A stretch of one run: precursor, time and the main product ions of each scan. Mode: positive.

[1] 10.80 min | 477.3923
<peak_mz>150.0572 242.2815 256.3041 264.2291 267.1391 338.8547 341.1006 378.3495 388.8547 393.1128 433.2412 446.2837 449.7296 461.4065 475.3311 475.3984 475.8230 477.3924</peak_mz>
<i>529 494 505 447 447 552 435 470 517 623 447 482 611 458 447 999 470 623</i>

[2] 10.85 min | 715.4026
<peak_mz>135.1157 158.9638 174.0178 188.0269 306.8991 352.1844 353.1875 354.1873 388.1626 390.1612 391.1634 393.2111 430.1844 699.4009 700.3882 712.3508 713.3421 715.4004</peak_mz>
<i>128 133 208 109 122 462 149 257 320 213 153 428 156 114 147 237 132 999</i>

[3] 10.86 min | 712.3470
<peak_mz>159.9951 174.0124 226.9507 228.0260 228.0611 352.1857 388.1639 393.2153 429.1897 430.2037 460.2263 492.2498 520.2408 559.2744 560.2654 587.2576 681.4047 712.3499</peak_mz>
<i>143 159 281 122 122 290 477 396 147 143 190 178 279 227 168 214 184 999</i>

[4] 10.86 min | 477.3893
<peak_mz>174.9407 184.0565 205.1298 299.0251 377.3442 440.2196 461.4260 474.3254 474.8064 475.1017 475.3308 475.3793 475.5052 477.3954</peak_mz>
<i>586 445 510 456 445 402 554 456 467 434 999 445 391 500</i>

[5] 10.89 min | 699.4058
<peak_mz>158.9640 226.9518 317.2144 352.1829 362.9228 388.1655 393.2165 394.2098 430.9161 498.9041 543.2622 566.8855 681.3971 682.4023 683.3995 684.4039 696.3544 699.4071</peak_mz>
<i>422 543 184 251 267 328 573 200 999 195 182 189 438 251 323 283 290 626</i>

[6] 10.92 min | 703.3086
<peak_mz>158.9643 226.9527 294.9425 354.1977 362.9268 393.2127 430.9143 431.9188 498.8981 566.8853 598.2517 681.3938 683.3891 684.3958 685.3923 700.4127 701.4063 703.3089</peak_mz>
<i>83 401 75 86 118 126 669 101 179 115 112 147 179 89 81 116 149 999</i>

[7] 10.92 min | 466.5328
<peak_mz>158.9648 174.0885 184.8864 214.2538 215.2601 226.9515 227.9545 243.2858 278.1040 282.8304 289.8997 333.8461 352.8035 353.0836 353.2519 448.5014 464.5192 466.5341</peak_mz>
<i>47 43 43 66 38 35 35 41 44 42 39 49 40 47 36 40 28 999</i>

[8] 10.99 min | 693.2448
<peak_mz>504.2481 549.2809 576.2682 593.2751 594.2796 597.2361 598.2509 604.2478 617.2777 625.2543 633.2209 634.2344 635.2157 635.2802 657.2707 663.2352 675.2297 693.2430</peak_mz>
<i>77 46 38 130 53 58 62 38 37 46 91 63 65 78 57 54 56 999</i>

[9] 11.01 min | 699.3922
<peak_mz>226.9532 352.1850 353.1891 362.9255 388.1618 389.1625 390.1625 393.2092 395.2081 429.1994 430.9126 498.9058 594.2841 696.2434 696.3433 697.2547 697.3932 699.3887</peak_mz>
<i>381 359 243 277 343 147 375 228 228 128 410 190 146 474 228 142 999 506</i>

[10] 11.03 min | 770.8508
<peak_mz>158.9627 226.9520 227.9605 362.9224 364.9364 392.2601 430.9149 431.9178 498.9030 500.8990 522.5946 562.4367 566.8829 567.9348 634.8718 702.8611 703.3184 734.4051</peak_mz>
<i>107 999 130 179 86 110 477 91 558 83 90 79 489 90 314 135 120 85</i>

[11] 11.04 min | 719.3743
<peak_mz>149.0259 158.9637 200.0506 226.9519 263.1265 320.8723 393.2169 401.1763 603.4287 639.4116 640.4112 647.4266 647.5846 648.4188 683.3956 684.3888 716.7969 719.3759</peak_mz>
<i>156 111 101 296 105 105 152 178 120 174 219 244 101 129 364 189 120 999</i>

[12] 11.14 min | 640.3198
<peak_mz>214.0438 420.8823 463.2144 464.2220 465.2614 475.2101 476.2148 490.2313 491.2054 536.2753 537.2778 564.2830 565.2816 566.2766 567.2938 592.2571 607.2857 640.3170</peak_mz>
<i>164 164 479 265 164 211 217 224 322 233 328 186 999 325 243 309 230 823</i>

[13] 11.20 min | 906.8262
<peak_mz>226.9526 227.9487 228.9595 235.1323 294.9393 362.9276 364.9364 430.9111 441.2985 498.9067 499.9115 566.8860 634.8848 702.8663 703.8499 770.8523 799.2559 903.4820</peak_mz>
<i>999 170 103 90 181 242 161 215 110 125 106 203 401 345 88 392 108 115</i>

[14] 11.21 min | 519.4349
<peak_mz>158.9626 208.1069 226.9506 235.1292 256.0882 292.1955 314.1807 348.9527 381.3045 385.1937 414.4189 432.2599 474.2916 478.1484 479.1935 517.3718 517.4321 519.4406</peak_mz>
<i>315 302 429 248 362 255 261 295 355 255 261 396 362 282 268 315 463 999</i>

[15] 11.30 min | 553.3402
<peak_mz>226.2532 254.2874 315.1041 315.2489 327.2090 352.8843 387.2883 441.2125 442.2129 453.7757 497.2767 498.2804 499.2825 536.5712 550.5985 550.7153 551.3678 551.6157</peak_mz>
<i>48 70 37 36 36 54 39 124 85 39 999 384 68 37 62 35 174 61</i>

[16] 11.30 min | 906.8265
<peak_mz>158.9649 207.1036 226.9525 294.9393 362.9220 430.9145 438.4995 498.8966 566.8906 604.2833 620.3018 634.8698 702.8669 770.8567 771.8640 882.8857 890.5114 896.7484</peak_mz>
<i>205 105 999 159 209 248 107 150 233 92 94 305 322 196 124 89 122 91</i>

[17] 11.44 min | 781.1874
<peak_mz>158.9630 214.1080 226.9509 362.9267 428.1594 472.8782 494.5533 499.3721 560.2480 561.0916 601.6503 692.7950 713.4878 777.5486 778.1481 779.3367 779.5129 781.1820</peak_mz>
<i>79 86 437 141 73 82 82 86 81 81 86 86 86 77 82 75 206 999</i>

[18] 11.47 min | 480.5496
<peak_mz>132.9814 190.0194 203.9705 207.0519 245.2196 252.2285 301.1650 364.8811 377.2023 441.3002 442.3181 462.5126 477.4845 478.5317 480.5474</peak_mz>
<i>33 31 54 38 33 31 34 31 49 31 33 37 39 33 999</i>

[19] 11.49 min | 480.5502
<peak_mz>52.9617 217.0531 226.9500 242.2753 256.2969 285.3083 320.8604 343.1271 381.2879 441.2975 465.4243 478.3330 478.5420 480.5495</peak_mz>
<i>69 64 69 57 58 55 53 61 53 64 55 61 61 999</i>

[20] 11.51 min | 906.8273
<peak_mz>158.9639 226.9514 227.9639 228.9596 362.9255 430.9191 456.8623 494.5745 498.8965 534.7083 566.8906 634.8721 635.4571 702.8677 770.8458 771.8782 772.8597 890.8619</peak_mz>
<i>105 999 64 84 288 250 65 79 83 67 172 481 73 241 212 84 86 68</i>

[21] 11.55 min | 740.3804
<peak_mz>226.9519 459.2169 473.2347 474.2320 486.1965 543.2756 559.2714 560.2739 561.2764 587.2634 588.2696 619.2927 620.2955 621.3005 622.2972</peak_mz>
<i>56 41 20 26 26 24 518 200 58 111 73 999 455 99 25</i>

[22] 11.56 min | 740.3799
<peak_mz>459.2171 473.2330 559.2704 560.2736 561.2769 587.2662 588.2686 619.2921 620.2938 621.2956</peak_mz>
<i>20 24 650 189 53 126 42 999 372 86</i>

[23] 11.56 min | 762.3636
<peak_mz>430.9160 538.2230 539.2274 540.2253 542.2226 598.2676 602.2819 603.2886 626.2636 639.2772 642.2731 656.3147 680.3704 702.3417 730.3366 746.3729 760.8497 762.3616</peak_mz>
<i>52 213 125 52 123 57 79 50 58 145 81 72 53 126 52 57 59 999</i>

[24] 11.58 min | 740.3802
<peak_mz>459.2176 473.2334 559.2721 560.2747 561.2777 587.2666 588.2700 619.2941 620.2961 621.2976</peak_mz>
<i>24 23 655 265 51 136 60 999 371 88</i>

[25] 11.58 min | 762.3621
<peak_mz>226.9513 426.2275 485.1723 498.9044 527.2054 538.2258 539.2296 541.2243 542.2281 543.2279 559.2765 639.2830 640.2919 641.2856 642.2783 702.3336 703.3398 762.3636</peak_mz>
<i>161 62 61 58 98 159 80 68 178 59 72 304 75 64 90 216 103 999</i>

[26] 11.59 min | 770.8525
<peak_mz>95.9041 156.9885 158.9633 160.8982 226.9519 253.1254 294.9393 323.8676 343.1770 362.9312 430.9148 498.8989 566.8898 625.1144 634.8680 635.8683 702.8569 704.8564</peak_mz>
<i>78 67 321 72 999 62 113 64 65 217 391 269 326 64 109 97 77 71</i>

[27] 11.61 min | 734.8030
<peak_mz>151.0342 158.9665 226.9508 362.9264 419.2060 430.9154 459.2303 460.8437 513.2300 531.2337 559.2697 566.8746 577.2982 587.2670 619.2913 654.2996 702.8624 731.8223</peak_mz>
<i>83 217 731 335 85 418 119 99 95 87 673 99 107 136 999 93 146 100</i>

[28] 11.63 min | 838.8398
<peak_mz>158.9636 226.9515 227.9548 244.9372 294.9384 362.9262 363.9265 430.9162 498.8987 566.8909 568.8887 629.3934 634.8757 702.8645 703.8668 704.8742 704.9378 770.8546</peak_mz>
<i>88 999 65 60 155 204 60 243 133 394 65 61 324 213 69 72 88 84</i>

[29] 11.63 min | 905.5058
<peak_mz>158.9620 226.9509 227.9518 228.9547 294.9369 362.9271 430.9122 494.5627 498.8990 518.2288 566.8796 619.2853 634.8738 702.8679 770.8512 771.8506 804.4057 905.4991</peak_mz>
<i>169 999 106 92 198 98 178 183 117 80 209 183 197 129 247 89 81 297</i>

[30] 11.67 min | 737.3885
<peak_mz>158.9628 226.9513 362.9280 371.2617 430.9127 473.2245 494.5671 559.2682 560.2722 561.2725 587.2665 588.2677 619.2913 620.2906 621.2820 679.3507 680.3520 737.3827</peak_mz>
<i>125 322 142 87 281 92 79 917 257 100 271 91 999 692 112 105 107 117</i>

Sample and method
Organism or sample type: Cyanobacteria
Instrument: maXis
Preparation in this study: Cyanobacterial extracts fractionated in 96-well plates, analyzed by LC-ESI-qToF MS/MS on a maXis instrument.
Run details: method: LC-ESI-qToF MS/MS, maXis
Title: Cyanobacteria
